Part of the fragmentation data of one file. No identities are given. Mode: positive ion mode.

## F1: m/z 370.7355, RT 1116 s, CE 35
133.085 : 1182, 155.098 : 314, 177.111 : 1415, 193.119 : 366,
194.122 : 495, 199.124 : 1571, 221.137 : 3593, 243.151 : 1695,
265.164 : 1346, 318.196 : 781, 340.209 : 892, 347.819 : 1178,
362.222 : 9999, 362.724 : 6645, 363.225 : 1317

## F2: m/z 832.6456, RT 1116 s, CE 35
705.334 : 6767, 760.114 : 4157, 760.365 : 5312, 760.616 : 4353,
767.362 : 4018, 767.613 : 4199, 767.863 : 3435, 784.377 : 3381,
784.628 : 3503, 810.399 : 3327, 810.649 : 3403, 810.899 : 3195,
814.956 : 5327, 815.457 : 4555, 821.146 : 5312, 821.396 : 8974,
821.646 : 9999, 821.897 : 7157

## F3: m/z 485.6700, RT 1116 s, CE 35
198.124 : 1556, 239.114 : 754, 261.147 : 448, 328.182 : 3156,
328.684 : 893, 342.179 : 1815, 350.182 : 987, 352.198 : 1727,
385.695 : 911, 423.235 : 9999, 424.239 : 2158, 435.998 : 1113,
470.963 : 1680, 471.296 : 1189, 478.464 : 586

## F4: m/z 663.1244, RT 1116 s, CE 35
263.138 : 1304, 500.878 : 1360, 501.212 : 967, 515.276 : 1152,
546.232 : 1531, 546.568 : 1249, 546.901 : 889, 552.236 : 9999,
552.570 : 9682, 552.904 : 4567, 553.239 : 1792, 596.247 : 916,
618.055 : 1210, 618.306 : 1412, 618.556 : 941, 652.318 : 1014,
652.569 : 926, 652.823 : 751

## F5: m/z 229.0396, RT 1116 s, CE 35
113.963 : 3181, 115.963 : 409, 131.974 : 536, 167.039 : 1470,
170.002 : 1681, 183.034 : 493, 186.956 : 1323, 187.985 : 1042,
188.013 : 3767, 206.023 : 312, 206.998 : 339, 211.029 : 9999,
212.032 : 414, 212.164 : 1013, 224.034 : 393, 229.039 : 1145

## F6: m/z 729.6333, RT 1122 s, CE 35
215.139 : 1300, 344.181 : 9999, 345.185 : 1483, 429.271 : 2120,
439.255 : 1039, 457.265 : 7109, 458.268 : 1515, 471.183 : 1982,
577.547 : 1979, 577.882 : 1774, 578.214 : 1315, 630.729 : 3195,
631.231 : 2113, 631.731 : 768, 694.618 : 835, 694.951 : 1284,
695.286 : 1127, 718.807 : 1252

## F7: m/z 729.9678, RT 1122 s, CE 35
215.139 : 1802, 344.181 : 9999, 345.185 : 1468, 429.270 : 2086,
439.254 : 873, 457.266 : 6996, 458.269 : 1865, 471.185 : 1348,
577.547 : 2135, 577.882 : 1463, 578.215 : 1035, 630.728 : 2588,
631.231 : 2281, 673.955 : 982, 694.618 : 1101, 694.952 : 1376,
718.805 : 865, 719.306 : 865

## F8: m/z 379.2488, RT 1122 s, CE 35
362.222 : 9999, 362.724 : 2477, 363.225 : 685, 370.736 : 9447,
371.237 : 4235, 371.738 : 594

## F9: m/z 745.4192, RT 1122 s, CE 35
745.419 : 9999

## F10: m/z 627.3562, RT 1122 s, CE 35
627.356 : 9999

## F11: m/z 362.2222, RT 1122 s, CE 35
102.067 : 529, 124.080 : 846, 133.085 : 5722, 146.093 : 412,
155.098 : 2196, 177.112 : 7050, 195.122 : 371, 199.125 : 7607,
221.138 : 9999, 243.151 : 3337, 265.164 : 1504, 291.195 : 412,
309.190 : 374, 318.196 : 1290, 339.919 : 439, 340.209 : 1880,
340.710 : 381

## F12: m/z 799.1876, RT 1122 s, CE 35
440.673 : 9999, 441.175 : 5068, 537.708 : 6118, 538.210 : 3586,
546.714 : 4336, 587.242 : 6635, 587.744 : 3942, 596.248 : 9760,
596.749 : 6767, 597.250 : 2812, 615.793 : 3269, 747.162 : 2719,
766.372 : 2673, 769.974 : 2983, 770.174 : 3144, 780.078 : 3757,
780.412 : 4724, 780.746 : 3264

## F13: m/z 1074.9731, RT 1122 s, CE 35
344.181 : 804, 429.270 : 346, 457.266 : 1916, 458.269 : 401,
471.183 : 671, 646.247 : 521, 725.383 : 361, 733.279 : 713,
734.265 : 490, 751.289 : 9999, 752.292 : 3203, 753.294 : 542,
812.415 : 609, 864.373 : 1202, 865.376 : 420, 927.442 : 1774,
928.444 : 856

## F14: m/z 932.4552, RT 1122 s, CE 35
464.213 : 940, 658.306 : 2280, 658.808 : 1461, 663.814 : 1018,
664.316 : 758, 677.812 : 3466, 678.313 : 2411, 678.814 : 690,
735.344 : 9999, 735.845 : 7157, 736.346 : 2281, 860.925 : 1377,
861.427 : 1265, 874.923 : 3728, 875.424 : 3335, 875.925 : 1300,
907.405 : 2817, 908.408 : 1199

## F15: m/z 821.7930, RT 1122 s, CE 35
672.944 : 1305, 673.145 : 2292, 673.345 : 2010, 673.545 : 1150,
705.356 : 4975, 705.556 : 9647, 705.755 : 9999, 705.955 : 6874,
706.155 : 3527, 706.355 : 1478, 763.574 : 1372, 763.775 : 3403,
763.975 : 4184, 764.175 : 3684, 764.375 : 2341, 764.575 : 1085,
790.409 : 1683, 790.659 : 1321

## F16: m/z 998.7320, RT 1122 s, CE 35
615.793 : 1423, 880.341 : 4831, 881.344 : 2185, 901.814 : 1086,
902.147 : 1629, 902.482 : 1224, 933.451 : 2012, 933.701 : 2023,
933.952 : 1723, 934.481 : 6752, 934.814 : 9999, 935.148 : 7660,
935.482 : 4160, 935.815 : 1231, 960.331 : 1249, 967.503 : 1074,
967.837 : 1468, 968.171 : 1222

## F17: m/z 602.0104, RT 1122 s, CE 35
221.128 : 3706, 232.140 : 2651, 249.123 : 1858, 347.167 : 9999,
348.170 : 1365, 355.677 : 394, 460.251 : 6840, 461.254 : 1318,
584.121 : 398, 584.291 : 352, 584.456 : 461, 584.623 : 311

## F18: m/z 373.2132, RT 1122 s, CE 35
133.085 : 4873, 144.076 : 2195, 166.089 : 3222, 177.112 : 3081,
188.103 : 7460, 210.116 : 9555, 217.104 : 742, 221.138 : 1306,
232.129 : 9999, 254.142 : 4106, 276.155 : 1733, 327.201 : 993,
329.187 : 1811, 351.200 : 2627, 351.701 : 702, 355.192 : 1861,
363.726 : 2378, 364.228 : 585

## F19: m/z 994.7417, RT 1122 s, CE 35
615.792 : 1306, 864.375 : 7089, 865.378 : 3386, 866.380 : 859,
922.461 : 1023, 922.710 : 1135, 922.960 : 963, 929.221 : 903,
929.462 : 2261, 929.709 : 2605, 929.958 : 2187, 930.210 : 1312,
934.480 : 6782, 934.814 : 9999, 935.148 : 8315, 935.482 : 4570,
935.815 : 1866, 936.466 : 1074

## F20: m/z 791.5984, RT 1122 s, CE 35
263.138 : 2375, 421.700 : 663, 527.740 : 2080, 528.242 : 1212,
577.275 : 9999, 577.776 : 6723, 578.277 : 2428, 578.779 : 491,
615.793 : 460, 634.298 : 711, 705.335 : 907, 762.385 : 806,
762.585 : 829, 762.786 : 674, 780.078 : 1957, 780.412 : 2407,
780.746 : 1422, 781.080 : 699

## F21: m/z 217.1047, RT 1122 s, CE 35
80.948 : 1126, 126.091 : 1481, 172.115 : 588, 175.111 : 366,
176.972 : 9999, 190.003 : 922, 194.982 : 4336, 194.995 : 727,
198.112 : 3794, 199.113 : 435, 199.988 : 453, 200.092 : 487,
200.128 : 1111, 201.094 : 6176, 208.014 : 5458, 213.007 : 2014

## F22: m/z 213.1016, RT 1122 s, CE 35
128.071 : 388, 158.083 : 553, 166.018 : 1767, 172.992 : 369,
182.154 : 500, 184.028 : 2666, 185.060 : 439, 191.107 : 554,
194.092 : 398, 197.089 : 953, 202.039 : 395, 204.096 : 9999,
206.094 : 972, 213.102 : 9472

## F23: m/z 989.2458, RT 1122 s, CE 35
831.427 : 2800, 848.934 : 5317, 849.184 : 6371, 849.434 : 4314,
889.700 : 3757, 889.950 : 3830, 916.717 : 2780, 916.966 : 5624,
917.216 : 6074, 917.467 : 5073, 917.716 : 2771, 923.965 : 5834,
924.215 : 6288, 924.465 : 4838, 934.481 : 5297, 934.815 : 9999,
935.149 : 9867, 935.482 : 5366

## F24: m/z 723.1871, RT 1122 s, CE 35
239.114 : 7548, 352.198 : 9203, 423.235 : 3996, 650.621 : 3803,
682.631 : 5165, 682.882 : 8857, 683.131 : 7367, 683.384 : 3957,
686.972 : 3364, 687.172 : 6337, 687.373 : 7240, 690.975 : 3249,
702.978 : 6088, 703.179 : 9853, 703.378 : 9999, 703.578 : 6103,
712.778 : 5424, 712.977 : 4084

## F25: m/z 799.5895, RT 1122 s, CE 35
440.674 : 9843, 441.175 : 4792, 537.708 : 5566, 538.210 : 3630,
546.714 : 3813, 547.215 : 2494, 587.242 : 6401, 587.744 : 4465,
596.248 : 9999, 596.749 : 6811, 615.793 : 3564, 747.162 : 2369,
766.372 : 2717, 766.572 : 2737, 770.175 : 2649, 780.077 : 3835,
780.412 : 4509, 780.745 : 3366

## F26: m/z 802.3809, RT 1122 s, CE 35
661.345 : 3554, 705.335 : 9999, 706.338 : 3603, 744.558 : 5048,
744.758 : 7831, 744.958 : 7592, 745.159 : 5048, 745.359 : 3278,
750.356 : 3369, 763.968 : 5175, 764.169 : 5239, 764.369 : 4277,
780.078 : 3540, 780.412 : 3972, 784.786 : 6503, 784.985 : 7704,
785.186 : 5546, 785.385 : 4516

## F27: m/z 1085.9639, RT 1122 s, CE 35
344.181 : 650, 471.183 : 1122, 751.289 : 3811, 752.292 : 1229,
773.271 : 2856, 774.274 : 853, 849.325 : 1074, 849.824 : 656,
857.834 : 9999, 858.335 : 8119, 858.836 : 2866, 914.376 : 2854,
914.878 : 2433, 915.378 : 989, 949.423 : 1539, 950.425 : 633,
1033.443 : 799, 1033.944 : 967

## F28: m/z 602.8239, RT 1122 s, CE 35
239.114 : 2193, 301.155 : 682, 302.158 : 878, 352.198 : 1072,
427.259 : 9999, 546.306 : 701, 546.507 : 1106, 572.811 : 716,
572.980 : 953, 573.146 : 712, 585.983 : 1282, 586.149 : 2307,
586.316 : 2514, 586.484 : 1885, 586.651 : 1009, 594.150 : 1226,
594.316 : 1405, 594.483 : 971

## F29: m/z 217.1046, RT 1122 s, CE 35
80.948 : 1359, 126.091 : 2705, 127.094 : 414, 155.070 : 516,
173.080 : 410, 176.972 : 6508, 176.985 : 2812, 190.003 : 915,
194.996 : 9999, 198.112 : 7167, 199.116 : 900, 199.988 : 1148,
200.070 : 419, 200.091 : 417, 200.128 : 2990, 201.094 : 485,
208.014 : 1637, 213.007 : 5971

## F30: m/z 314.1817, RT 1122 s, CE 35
103.074 : 6254, 133.085 : 4467, 147.101 : 3120, 166.089 : 3225,
188.102 : 5585, 195.110 : 4091, 210.116 : 9545, 217.123 : 7685,
232.129 : 9999, 239.137 : 4626, 254.142 : 5522, 261.150 : 4304,
283.175 : 5942, 285.869 : 5488, 285.991 : 4755, 286.965 : 8158,
291.904 : 4077, 295.975 : 4472

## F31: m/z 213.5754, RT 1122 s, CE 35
134.060 : 493, 172.977 : 1128, 190.987 : 709, 193.062 : 434,
195.113 : 343, 196.097 : 620, 196.133 : 329, 202.067 : 9999,
211.073 : 2824

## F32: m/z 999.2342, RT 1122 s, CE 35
880.341 : 4333, 881.343 : 1996, 902.146 : 1553, 933.450 : 1593,
933.701 : 1993, 933.951 : 1438, 934.479 : 6796, 934.814 : 9999,
935.148 : 7660, 935.482 : 4560, 935.815 : 2074, 967.836 : 1855,
968.170 : 1511, 985.723 : 1644, 985.973 : 1714, 986.223 : 1676,
989.977 : 1932, 990.227 : 2010

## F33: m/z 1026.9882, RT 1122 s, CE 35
840.928 : 1007, 841.177 : 1864, 841.428 : 1664, 841.678 : 1065,
841.928 : 501, 881.442 : 4455, 881.692 : 9389, 881.941 : 9999,
882.191 : 6923, 882.441 : 3752, 882.691 : 1443, 954.217 : 688,
954.466 : 1693, 954.716 : 2207, 954.965 : 1606, 955.215 : 1047,
955.465 : 538

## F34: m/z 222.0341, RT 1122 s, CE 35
199.018 : 9999, 200.021 : 428

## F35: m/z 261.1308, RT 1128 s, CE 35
100.112 : 461, 163.039 : 1555, 205.065 : 429, 210.168 : 1824,
215.034 : 2020, 228.179 : 1106, 231.061 : 438, 233.059 : 986,
237.908 : 1994, 238.016 : 367, 238.056 : 1708, 243.029 : 9999,
243.066 : 1087, 243.101 : 1060, 243.175 : 448, 243.210 : 990,
244.032 : 1136, 255.919 : 1477

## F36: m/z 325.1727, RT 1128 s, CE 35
193.083 : 5917, 212.048 : 1503, 224.048 : 1744, 250.064 : 1160,
267.068 : 3095, 279.134 : 1014, 281.106 : 2771, 296.901 : 1965,
297.100 : 6386, 301.837 : 5790, 301.901 : 1452, 301.987 : 2873,
302.148 : 6347, 307.063 : 2066, 307.152 : 1705, 307.863 : 2859,
308.070 : 4065, 315.686 : 9999

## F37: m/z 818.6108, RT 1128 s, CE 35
249.123 : 2566, 577.277 : 2624, 577.778 : 2337, 665.380 : 1758,
765.586 : 1662, 765.986 : 1605, 795.202 : 4248, 798.398 : 4663,
798.603 : 9999, 798.799 : 2306, 798.805 : 4904, 799.004 : 5161,
799.204 : 2191, 804.090 : 2171, 806.402 : 2088, 806.606 : 6020,
806.803 : 3147, 808.205 : 1783

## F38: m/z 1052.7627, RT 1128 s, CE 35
710.346 : 1738, 854.947 : 8334, 855.448 : 7289, 855.949 : 3064,
912.461 : 1771, 976.981 : 2278, 990.735 : 4248, 990.984 : 8881,
991.235 : 9999, 991.484 : 7533, 991.734 : 4440, 1027.752 : 3112,
1028.002 : 3352, 1028.253 : 2883, 1028.492 : 3642, 1028.987 : 2575,
1031.506 : 2080, 1031.756 : 2066

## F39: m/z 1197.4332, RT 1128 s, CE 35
657.347 : 7895, 1069.567 : 6484, 1069.903 : 9999, 1070.236 : 9189,
1070.571 : 6410, 1093.576 : 4204, 1108.581 : 4235, 1117.095 : 5703,
1117.343 : 7460, 1117.592 : 7685, 1117.840 : 4956, 1121.597 : 7817,
1121.845 : 8661, 1122.095 : 8373, 1122.342 : 5146, 1122.600 : 5454,
1148.615 : 5209, 1148.817 : 4936

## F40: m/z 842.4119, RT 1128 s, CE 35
249.123 : 2749, 789.388 : 1806, 789.588 : 1891, 792.789 : 3342,
792.989 : 8681, 793.189 : 9999, 793.390 : 7753, 793.591 : 3811,
803.759 : 2199, 804.093 : 3608, 804.428 : 2335, 819.001 : 2035,
822.203 : 2165, 822.403 : 7226, 822.603 : 9857, 822.803 : 6269,
823.003 : 3095, 827.000 : 2191

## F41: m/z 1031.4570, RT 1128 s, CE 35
344.182 : 1193, 385.135 : 442, 429.271 : 506, 457.266 : 2514,
458.269 : 481, 471.183 : 754, 532.204 : 582, 646.246 : 529,
647.231 : 796, 664.257 : 9999, 665.260 : 2761, 725.383 : 429,
777.341 : 1311, 778.344 : 438, 812.415 : 848, 924.377 : 410,
927.442 : 2171, 928.444 : 891

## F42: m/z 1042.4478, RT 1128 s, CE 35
344.181 : 1160, 457.265 : 1028, 471.183 : 1379, 664.257 : 4311,
665.260 : 1376, 686.239 : 3247, 805.807 : 2300, 806.307 : 1824,
814.319 : 9999, 814.820 : 9843, 815.320 : 4506, 870.860 : 2881,
871.362 : 2993, 871.862 : 1427, 949.423 : 1946, 976.421 : 1121,
976.922 : 1640, 977.422 : 1144

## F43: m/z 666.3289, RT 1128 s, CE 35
424.200 : 794, 479.214 : 785, 498.814 : 856, 501.238 : 6210,
501.739 : 2915, 502.241 : 757, 554.246 : 699, 559.277 : 665,
559.610 : 928, 586.290 : 760, 602.976 : 2157, 603.309 : 2588,
603.644 : 1241, 641.318 : 8881, 641.652 : 9999, 641.986 : 5063,
642.321 : 1784, 657.849 : 1234

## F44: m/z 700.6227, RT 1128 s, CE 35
243.134 : 532, 326.171 : 719, 344.181 : 9999, 345.185 : 1546,
429.270 : 2246, 430.273 : 529, 439.255 : 831, 457.265 : 6948,
458.268 : 1860, 471.183 : 1975, 548.536 : 2571, 548.870 : 1877,
549.205 : 782, 587.213 : 3015, 587.714 : 1581, 588.214 : 619,
664.257 : 887, 682.738 : 509

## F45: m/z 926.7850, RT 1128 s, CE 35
441.181 : 1012, 542.229 : 1413, 712.335 : 765, 781.721 : 870,
830.731 : 1774, 831.064 : 1739, 831.398 : 1243, 836.404 : 6635,
836.737 : 9999, 837.069 : 7084, 837.403 : 3872, 837.736 : 976,
854.410 : 822, 854.743 : 866, 860.082 : 2607, 860.415 : 4050,
860.749 : 3037, 861.083 : 1741

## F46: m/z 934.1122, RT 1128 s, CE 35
789.046 : 419, 822.729 : 547, 838.055 : 1103, 838.388 : 1274,
838.721 : 922, 839.055 : 464, 843.729 : 6708, 844.062 : 9999,
844.395 : 7861, 844.729 : 4038, 845.062 : 1357, 861.735 : 472,
862.067 : 542, 867.407 : 2766, 867.741 : 4262, 868.074 : 3374,
868.407 : 1988, 868.741 : 662

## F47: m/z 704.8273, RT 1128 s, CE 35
272.160 : 965, 637.039 : 7626, 637.289 : 9999, 637.539 : 7387,
637.790 : 4111, 638.040 : 1881, 638.290 : 525, 654.798 : 5815,
655.049 : 7699, 655.299 : 5947, 655.549 : 3286, 655.799 : 1656,
656.049 : 434, 657.636 : 432, 657.970 : 365, 664.258 : 341

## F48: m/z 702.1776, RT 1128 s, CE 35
221.128 : 7050, 232.140 : 7524, 249.123 : 9218, 347.167 : 5131,
460.251 : 9999, 461.254 : 2138, 603.321 : 2287, 608.643 : 8529,
608.977 : 7729, 609.311 : 3940, 623.314 : 2905, 685.503 : 3493,
685.671 : 4223, 685.837 : 2663, 689.554 : 1905, 689.752 : 7216,
689.952 : 6176, 690.154 : 5073

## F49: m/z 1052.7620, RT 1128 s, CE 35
675.856 : 1305, 710.348 : 2108, 804.095 : 1286, 854.949 : 9999,
855.450 : 8573, 855.951 : 4006, 912.463 : 2156, 912.965 : 1867,
966.179 : 1449, 976.984 : 2336, 977.485 : 1880, 990.738 : 2968,
990.988 : 6313, 991.237 : 7050, 991.487 : 5683, 991.736 : 3110,
991.987 : 1734, 1018.213 : 1417

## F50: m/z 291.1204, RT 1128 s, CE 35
121.062 : 9999, 122.066 : 327, 163.073 : 4887, 164.081 : 5966,
165.089 : 3840, 168.102 : 323, 230.121 : 335, 233.078 : 383,
244.137 : 345, 273.112 : 517

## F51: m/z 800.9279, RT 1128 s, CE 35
743.401 : 4289, 747.900 : 7597, 748.066 : 9384, 748.233 : 8979,
748.400 : 5380, 759.571 : 3508, 759.737 : 3647, 762.405 : 8339,
762.572 : 9999, 762.739 : 8944, 762.905 : 6054, 773.243 : 4167,
773.409 : 6035, 773.576 : 5229, 773.744 : 4111, 776.245 : 4668,
776.411 : 5312, 776.578 : 5580

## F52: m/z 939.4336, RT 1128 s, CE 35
827.717 : 497, 828.051 : 688, 843.047 : 397, 843.378 : 889,
843.711 : 864, 844.045 : 559, 849.051 : 6904, 849.384 : 9999,
849.717 : 7431, 850.050 : 3869, 850.384 : 961, 867.057 : 420,
867.390 : 413, 872.729 : 2790, 873.063 : 4189, 873.396 : 3132,
873.729 : 1717, 874.062 : 452

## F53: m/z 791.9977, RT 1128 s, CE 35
263.136 : 2279, 421.699 : 780, 527.739 : 2250, 528.240 : 1318,
577.273 : 9999, 577.775 : 7104, 578.276 : 2863, 578.777 : 548,
615.792 : 590, 634.296 : 785, 705.334 : 972, 762.385 : 938,
762.584 : 1023, 762.786 : 642, 780.077 : 2152, 780.411 : 2768,
780.745 : 1824, 781.079 : 1053

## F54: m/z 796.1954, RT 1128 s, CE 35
263.137 : 6367, 538.729 : 2590, 588.264 : 9999, 588.766 : 6913,
589.264 : 3342, 615.792 : 2617, 738.369 : 3227, 738.568 : 2671,
766.779 : 2187, 766.981 : 2639, 780.077 : 6718, 780.412 : 8417,
780.745 : 5737, 781.080 : 2768, 784.393 : 3510, 784.645 : 4934,
784.895 : 4934, 785.144 : 3498

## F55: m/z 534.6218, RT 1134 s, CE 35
516.477 : 2131, 516.725 : 1842, 517.611 : 3361, 517.722 : 8398,
517.834 : 9999, 517.945 : 7167, 518.058 : 3127, 518.168 : 2737,
518.280 : 3296, 519.722 : 2481, 519.947 : 2583, 520.057 : 2447,
525.173 : 2257, 525.284 : 8534, 525.396 : 8481, 525.507 : 3930,
525.619 : 5019, 525.732 : 2790

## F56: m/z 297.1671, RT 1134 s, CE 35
179.104 : 411, 252.159 : 766, 261.221 : 360, 268.998 : 1296,
273.846 : 343, 273.932 : 798, 278.220 : 1882, 279.121 : 301,
279.157 : 9999, 279.232 : 5429, 280.155 : 1711, 280.235 : 511,
280.263 : 1171

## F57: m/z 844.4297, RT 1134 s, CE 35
272.172 : 4553, 371.240 : 9999, 372.243 : 1907, 527.329 : 6367,
528.332 : 1758, 588.840 : 906, 597.846 : 4502, 598.346 : 3330,
655.388 : 3320, 668.359 : 2113, 759.347 : 1774, 759.849 : 1503,
768.472 : 1929, 794.381 : 1372, 808.881 : 4543, 809.382 : 3493,
809.883 : 1855, 824.452 : 1189

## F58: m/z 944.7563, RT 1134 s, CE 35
839.698 : 5170, 840.031 : 4838, 848.704 : 5532, 849.038 : 4814,
854.373 : 9213, 854.707 : 9999, 855.041 : 9340, 855.374 : 4558,
863.711 : 5351, 878.053 : 6244, 878.387 : 6869, 878.720 : 6108,
919.744 : 5751, 920.078 : 9901, 920.412 : 7992, 920.746 : 5800,
930.081 : 5302, 930.414 : 4834

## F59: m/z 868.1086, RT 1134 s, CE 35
272.171 : 4455, 371.240 : 9999, 372.243 : 1759, 527.329 : 6464,
528.333 : 1698, 597.845 : 4699, 598.347 : 2968, 655.388 : 3298,
656.391 : 1080, 668.361 : 2015, 768.472 : 2001, 805.403 : 2102,
805.736 : 2556, 806.071 : 1655, 824.450 : 1146, 844.399 : 4172,
844.900 : 2225, 845.401 : 1692

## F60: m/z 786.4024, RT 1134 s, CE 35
263.138 : 2607, 421.700 : 768, 464.214 : 962, 527.740 : 2152,
528.242 : 1488, 577.274 : 9999, 577.776 : 6464, 578.277 : 2182,
705.335 : 902, 750.136 : 669, 757.645 : 3830, 757.896 : 5742,
758.146 : 5419, 758.397 : 3169, 758.648 : 1413, 763.925 : 4543,
764.426 : 4067, 764.928 : 1654
